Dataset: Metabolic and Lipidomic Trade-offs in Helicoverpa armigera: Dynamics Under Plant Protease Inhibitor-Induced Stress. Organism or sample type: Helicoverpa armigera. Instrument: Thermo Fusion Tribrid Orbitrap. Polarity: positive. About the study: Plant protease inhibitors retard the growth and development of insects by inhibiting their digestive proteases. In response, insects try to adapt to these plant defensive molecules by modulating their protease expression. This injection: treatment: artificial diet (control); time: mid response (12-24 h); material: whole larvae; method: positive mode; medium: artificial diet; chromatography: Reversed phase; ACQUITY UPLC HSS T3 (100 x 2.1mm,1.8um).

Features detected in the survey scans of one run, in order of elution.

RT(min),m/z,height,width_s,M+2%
11.63,284.329,1.4e5,10,-
11.63,512.500,1.1e5,16,-
11.66,613.476,5.4e5,17,-
11.66,661.547,3.2e5,10,-
11.66,789.514,3.1e5,16,-
11.66,590.546,2.8e5,12,-
11.66,613.512,2.1e5,9,-
11.66,261.219,1.3e5,16,-
11.66,384.345,1.0e5,10,-
11.69,515.409,5.7e5,10,-
11.69,768.586,5.6e5,10,-
11.69,583.466,5.3e5,14,-
11.69,792.590,2.7e5,9,-
11.69,567.532,2.7e5,7,-
11.69,564.564,2.3e5,11,-
11.69,572.604,2.0e5,7,-
11.69,518.453,2.0e5,9,-
11.72,788.512,8.5e5,17,-
11.72,691.571,6.7e5,11,-
11.72,568.527,4.2e5,21,-
11.72,874.549,4.2e5,11,-
11.72,656.578,3.6e5,11,-
11.72,601.476,3.5e5,7,-
11.72,557.450,2.8e5,10,-
11.75,511.469,4.8e5,12,-
11.75,528.495,3.5e5,12,-
11.75,946.762,2.5e5,17,-
11.78,622.536,5.1e5,12,-
11.78,798.537,2.9e5,9,-
11.78,780.644,2.8e5,9,-
11.78,854.450,1.6e5,9,-
11.81,1152.865,7.6e5,5,-
11.81,740.553,7.1e5,10,-
11.81,576.532,5.8e5,12,-
11.81,850.550,5.3e5,10,-
11.81,552.531,4.7e5,14,-
11.81,783.064,4.5e5,7,-
11.81,701.404,4.5e5,14,-
11.81,818.554,4.1e5,16,-
11.81,694.492,4.0e5,10,-
11.81,736.539,3.5e5,26,-
11.81,1199.970,2.7e5,23,-
11.81,804.617,2.5e5,10,-
11.81,526.428,1.7e5,26,-
11.84,663.491,6.8e5,27,-
11.84,1187.747,3.7e5,47,-
11.84,663.397,3.5e5,7,-
11.87,564.531,8.1e5,17,-
11.87,702.540,7.4e5,12,-
11.87,706.491,4.6e5,14,-
11.87,537.484,2.8e5,12,-
11.87,534.521,2.6e5,12,-
11.87,821.570,2.6e5,9,-
11.87,722.522,2.2e5,7,-
11.87,716.573,2.0e5,16,-
11.89,607.387,7.2e5,17,-
11.89,742.491,6.9e5,16,-
11.89,452.480,4.5e5,17,-
11.89,794.602,2.2e5,26,-
11.89,737.541,1.9e5,12,-
11.89,558.505,1.8e5,7,-
11.92,772.624,5.3e5,14,-
11.92,704.555,4.6e5,15,-
11.92,759.599,2.8e5,14,-
11.92,795.592,2.5e5,7,-
11.95,584.522,4.9e5,10,-
11.95,781.585,4.0e5,17,-
11.95,766.615,4.0e5,12,-
11.95,785.083,3.9e5,19,-
11.95,590.511,3.6e5,21,-
11.95,1161.367,3.5e5,5,-
11.95,772.520,3.0e5,24,-
11.98,610.181,3.6e5,12,-
11.98,796.071,3.6e5,14,-
11.98,796.620,3.0e5,46,-
11.98,1129.309,2.5e5,12,-
11.98,281.246,2.3e5,17,-
12.01,293.246,7.7e5,12,-
12.01,660.574,7.0e5,17,-
12.01,786.527,6.4e5,10,-
12.01,496.507,5.1e5,12,-
12.04,729.423,7.5e5,14,24
12.04,593.512,6.3e5,12,-
12.04,793.181,6.0e5,8,-
12.04,780.095,5.6e5,10,-
12.04,781.086,4.1e5,28,-
12.06,202.077,8.8e5,7,-
12.06,582.582,7.0e5,15,-
12.06,620.597,6.6e5,17,-
12.06,563.501,6.4e5,24,-
12.06,825.559,4.1e5,22,-
12.06,314.277,3.7e5,7,-
12.06,756.635,3.3e5,10,-
12.06,631.470,3.2e5,24,-
12.06,554.550,2.5e5,14,-
12.06,197.151,1.9e5,14,-
12.09,658.489,3.5e5,19,-
12.09,774.645,3.4e5,15,-
12.12,596.561,7.3e5,12,-
12.12,786.670,4.5e5,22,-
12.12,668.656,4.4e5,12,-
12.12,776.557,4.3e5,22,-
12.12,263.236,4.0e5,14,-
12.12,580.528,3.8e5,19,-
12.15,769.556,4.9e5,21,-
12.15,578.551,4.2e5,10,-
12.15,709.496,3.7e5,36,-
12.15,621.601,2.2e5,17,-
12.18,657.486,6.3e5,23,-
12.18,780.103,4.2e5,12,-
12.18,560.540,3.4e5,10,-
12.18,630.544,2.2e5,18,-
12.21,794.567,6.5e5,12,-
12.21,824.556,5.9e5,26,-
12.21,763.634,5.4e5,18,-
12.21,662.573,4.7e5,19,-
12.21,764.637,4.7e5,21,-
12.21,1181.040,3.9e5,10,-
12.21,669.659,2.7e5,9,-
12.21,610.588,2.0e5,9,-
12.24,830.637,6.7e5,28,14
12.24,780.634,6.2e5,12,-
12.24,926.745,4.9e5,18,-
12.24,639.497,1.4e5,14,-
12.24,538.539,1.0e5,25,-
12.27,598.541,2.8e5,12,-
12.27,870.662,2.7e5,11,-
12.27,778.642,2.0e5,19,-
12.27,716.523,1.6e5,20,-
12.27,819.564,1.5e5,14,-
12.27,876.803,1.4e5,32,-
12.27,816.575,1.3e5,18,-
12.27,749.617,1.2e5,13,-
12.27,511.472,1.1e5,34,-
12.27,782.646,8.9e4,20,-
12.30,809.084,8.0e5,28,-
12.30,834.598,6.6e5,28,-
12.30,838.633,5.3e5,16,-
12.30,755.604,5.2e5,12,-
12.30,629.512,4.2e5,13,-
12.30,438.467,4.1e5,11,-
12.30,1188.753,2.2e5,23,-
12.30,511.328,2.2e5,12,-
12.30,666.640,1.9e5,13,-
12.30,764.557,1.7e5,11,-
12.30,603.497,1.5e5,11,-
12.30,541.539,8.2e4,18,-
12.32,748.586,8.8e5,13,20
12.32,565.520,4.9e5,18,-
12.32,927.748,2.8e5,16,-
12.32,850.555,2.5e5,16,-
12.32,796.077,2.5e5,16,-
12.32,723.734,1.6e5,13,-
12.32,821.575,1.1e5,29,-
12.32,284.331,1.1e5,31,-
12.35,767.604,9.0e5,14,-
12.35,797.614,8.2e5,14,-
12.35,779.605,7.3e5,24,-
12.35,944.559,2.3e5,19,-
12.35,866.542,1.8e5,11,-
12.35,871.664,1.6e5,13,-
12.35,620.561,1.2e5,16,-
12.35,847.593,8.7e4,20,-
12.39,1184.004,7.7e5,5,-
12.39,632.560,4.3e5,11,-
12.39,598.577,3.7e5,16,-
12.39,597.486,3.5e5,13,-
12.39,760.628,2.7e5,16,-
12.39,650.572,2.6e5,23,-
12.39,748.632,2.4e5,11,-
12.39,539.504,2.1e5,13,-
12.39,571.470,2.0e5,11,-
12.39,630.516,1.9e5,13,-
12.39,261.221,1.9e5,15,-
12.39,1183.052,1.7e5,27,-
12.39,805.555,1.7e5,16,-
12.39,614.549,1.7e5,9,-
12.39,554.515,1.6e5,25,-
12.39,583.550,1.6e5,18,-
12.39,774.540,1.6e5,21,-
12.39,626.536,1.6e5,18,-
12.39,673.481,1.5e5,13,-
12.39,644.559,1.4e5,13,-
12.39,809.614,1.4e5,13,-
12.39,922.772,1.4e5,27,-
12.39,854.456,1.1e5,9,-
12.39,619.543,5.5e4,11,-
12.42,659.484,6.2e5,15,-
12.42,1155.049,3.9e5,9,72
12.42,654.603,2.7e5,13,-
12.42,602.548,2.3e5,15,-
12.42,912.501,2.0e5,11,-
12.42,679.431,1.9e5,11,-
12.42,765.642,1.4e5,14,-
12.42,727.472,1.1e5,16,-
12.42,295.227,1.0e5,20,-
12.45,596.570,6.0e5,13,-
12.45,562.556,5.2e5,13,-
12.45,569.514,2.4e5,13,-
12.45,800.661,2.3e5,11,-
12.45,683.522,2.0e5,13,-
12.48,693.565,8.4e5,20,13
12.48,684.204,5.0e5,13,41
12.48,1181.064,4.9e5,9,-
12.48,856.683,4.0e5,9,-
12.48,570.517,1.9e5,7,-
12.48,653.571,1.7e5,13,-
12.48,566.514,1.7e5,23,-
12.48,948.786,1.3e5,22,-
12.48,706.575,1.2e5,13,-
12.48,791.563,8.3e4,18,-
12.48,861.637,7.3e4,7,-
12.48,614.537,6.6e4,9,-
12.48,277.216,6.3e4,13,-
12.51,595.531,8.1e5,13,12
12.51,759.601,6.2e5,7,-
12.51,480.514,5.8e5,11,-
12.51,633.486,5.0e5,13,-
12.51,685.500,3.5e5,15,-
12.51,596.635,2.1e5,9,-
12.54,548.504,2.2e5,16,-
12.54,552.535,1.5e5,15,-
12.54,786.535,1.2e5,13,-
12.57,756.650,5.6e5,11,-
12.57,711.515,4.4e5,18,-
12.57,868.543,1.7e5,11,-
12.57,600.468,7.6e4,15,-
12.60,582.583,6.4e5,11,-
12.60,669.544,5.2e5,13,-
12.60,524.541,4.9e5,9,-
12.60,822.599,4.8e5,26,-
12.60,341.305,4.0e5,15,-
12.60,878.746,3.8e5,15,-
12.60,902.746,3.6e5,37,-
12.60,883.702,2.9e5,11,-
12.60,756.557,2.0e5,32,-
12.60,876.730,1.6e5,20,-
12.60,828.651,1.2e5,11,-
12.60,799.631,1.2e5,7,-
12.60,506.530,9.7e4,9,-
12.60,666.605,8.4e4,16,-
12.60,784.621,8.1e4,9,-
12.63,668.619,2.5e5,11,-
12.63,826.634,1.9e5,40,-
12.63,802.677,1.1e5,13,-
12.63,792.589,1.0e5,38,-
12.63,636.592,7.6e4,13,-
12.63,726.625,7.2e4,11,-
12.63,890.585,6.2e4,16,-
12.66,624.593,7.5e5,13,-
12.66,606.583,5.1e5,13,-
12.66,633.507,3.5e5,20,-
12.66,802.570,2.5e5,16,-
12.66,666.568,2.5e5,15,-
12.66,634.576,1.8e5,15,-
12.66,307.263,1.4e5,18,-
12.66,769.620,1.2e5,13,-
12.66,690.602,7.8e4,9,-
12.69,658.575,3.1e5,11,-
12.69,646.575,2.6e5,13,-
12.69,823.603,2.5e5,26,-
12.69,810.092,2.4e5,15,-
12.69,811.629,1.5e5,18,-
12.69,588.572,1.5e5,13,-
12.69,870.557,1.5e5,20,-
12.69,584.474,9.2e4,96,-
12.69,496.421,9.0e4,29,-
12.69,1021.796,8.8e4,16,-
12.69,955.772,8.3e4,15,-
12.69,908.704,7.4e4,16,-
12.69,752.641,6.0e4,16,-
12.72,616.565,8.3e5,13,-
12.72,576.572,7.7e5,15,-
12.72,626.573,6.6e5,13,-
12.72,631.528,4.7e5,13,-
12.72,1185.070,1.5e5,27,-
12.72,622.578,1.2e5,41,-
12.72,638.621,1.2e5,15,-
12.72,890.745,1.1e5,35,-
12.72,854.668,1.0e5,13,-
12.72,911.754,9.7e4,9,-
12.72,197.406,9.1e4,20,-
12.72,277.216,7.0e4,17,-
12.75,788.583,6.5e5,15,-
12.75,746.606,2.9e5,17,-
12.75,197.153,2.4e5,18,-
12.75,197.156,1.8e5,18,-
12.75,197.404,1.2e5,18,-
12.75,774.557,7.0e4,15,-
12.78,788.574,9.0e5,17,-
12.78,826.574,3.2e5,15,-
12.78,788.562,2.8e5,17,-
12.78,599.501,2.5e5,17,-
12.78,740.640,1.6e5,17,-
12.78,766.656,1.6e5,13,-
12.78,892.761,1.4e5,34,-
12.78,634.511,1.2e5,22,-
12.78,502.317,5.0e4,18,-
12.81,832.655,7.8e5,13,-
12.81,794.604,5.6e5,11,44
12.81,811.101,5.0e5,11,-
12.81,799.608,4.4e5,13,-
12.81,789.577,4.2e5,17,-
12.81,823.631,4.1e5,13,-
12.81,751.766,3.7e5,13,-
12.81,849.609,3.7e5,9,-
12.81,659.524,3.3e5,7,-
12.81,354.410,2.7e5,42,-
12.81,957.788,2.7e5,22,-
12.81,295.263,2.6e5,22,-
12.81,946.575,2.5e5,17,-
12.81,951.707,2.3e5,16,-
12.81,797.626,1.9e5,20,-
12.81,804.551,1.9e5,20,-
12.81,897.716,1.8e5,19,-
12.81,573.486,1.8e5,18,-
12.81,852.569,1.7e5,11,-
12.81,907.702,1.7e5,17,-
12.81,611.618,1.7e5,27,-
12.81,779.509,1.6e5,22,-
12.81,799.100,1.5e5,9,-
12.81,782.094,1.5e5,15,-
12.81,1014.562,1.1e5,26,-
12.81,533.843,1.1e5,15,-
12.81,710.629,1.0e5,11,-
12.81,600.469,7.2e4,86,-
12.81,1082.550,6.3e4,15,-
12.81,757.559,6.2e4,7,-
12.81,538.539,5.9e4,15,-
12.84,771.638,8.2e5,19,-
12.84,668.656,7.7e5,11,14
12.84,652.588,5.7e5,17,-
12.84,568.530,3.6e5,24,-
12.84,657.544,2.9e5,11,-
12.84,701.548,2.6e5,7,-
12.84,796.110,2.2e5,7,-
12.84,862.630,1.6e5,13,-
12.84,868.559,1.6e5,15,-
12.84,747.610,1.2e5,11,-
12.84,648.591,1.2e5,15,-
12.84,678.640,7.4e4,9,-
12.87,626.609,4.4e5,13,-
12.87,660.591,3.7e5,9,-
12.87,685.538,1.4e5,17,-
12.87,704.617,1.4e5,9,-
12.90,682.635,5.3e5,11,-
12.90,1188.035,5.2e5,11,-
12.90,620.598,4.6e5,13,-
12.90,721.596,4.0e5,19,21
12.90,466.498,3.2e5,11,-
12.90,768.630,2.9e5,11,-
12.90,670.636,8.1e4,7,-
12.90,913.691,7.1e4,17,-
12.90,630.581,6.7e4,7,-
12.93,593.599,8.7e5,15,-
12.93,680.583,7.7e5,13,-
12.93,893.764,8.5e4,34,-
12.96,313.274,5.2e5,13,-
12.96,758.223,4.5e5,12,45
12.96,602.588,4.3e5,11,-
12.96,789.644,4.0e5,17,-
12.96,608.598,3.9e5,11,-
12.96,908.735,3.1e5,11,-
12.96,590.588,1.2e5,11,-
12.96,856.703,6.7e4,12,-
13.00,597.546,7.3e5,10,-
13.00,635.502,6.7e5,15,-
13.00,716.641,6.7e5,15,13
13.00,341.305,6.2e5,13,-
13.00,791.664,5.1e5,17,24
13.00,605.551,4.4e5,12,-
13.00,755.503,4.0e5,15,-
13.00,623.562,3.0e5,10,-
13.00,953.722,2.6e5,19,-
13.00,508.546,2.5e5,10,-
13.00,642.568,2.5e5,15,-
13.00,661.518,2.2e5,15,-
13.00,698.256,2.2e5,12,-
13.00,677.487,2.0e5,17,-
13.00,713.532,1.7e5,12,-
13.00,882.719,1.6e5,10,-
13.00,391.285,1.5e5,79,-
13.00,927.707,1.3e5,12,-
13.00,958.810,1.1e5,46,-
13.00,925.690,9.9e4,23,-
13.00,706.599,9.5e4,14,-
13.00,745.475,9.2e4,14,-
13.00,447.347,7.2e4,75,-
13.00,385.351,5.7e4,12,-
13.03,784.622,8.0e5,14,-
13.03,876.803,4.1e5,8,-
13.03,784.683,3.5e5,10,-
13.03,874.787,3.5e5,8,-
13.03,832.704,3.0e5,17,-
13.03,877.729,2.9e5,12,-
13.03,485.290,2.5e5,12,-
13.03,900.802,2.0e5,17,-
13.03,782.604,1.8e5,15,-
13.03,668.584,1.5e5,12,-
13.03,553.520,1.4e5,12,-
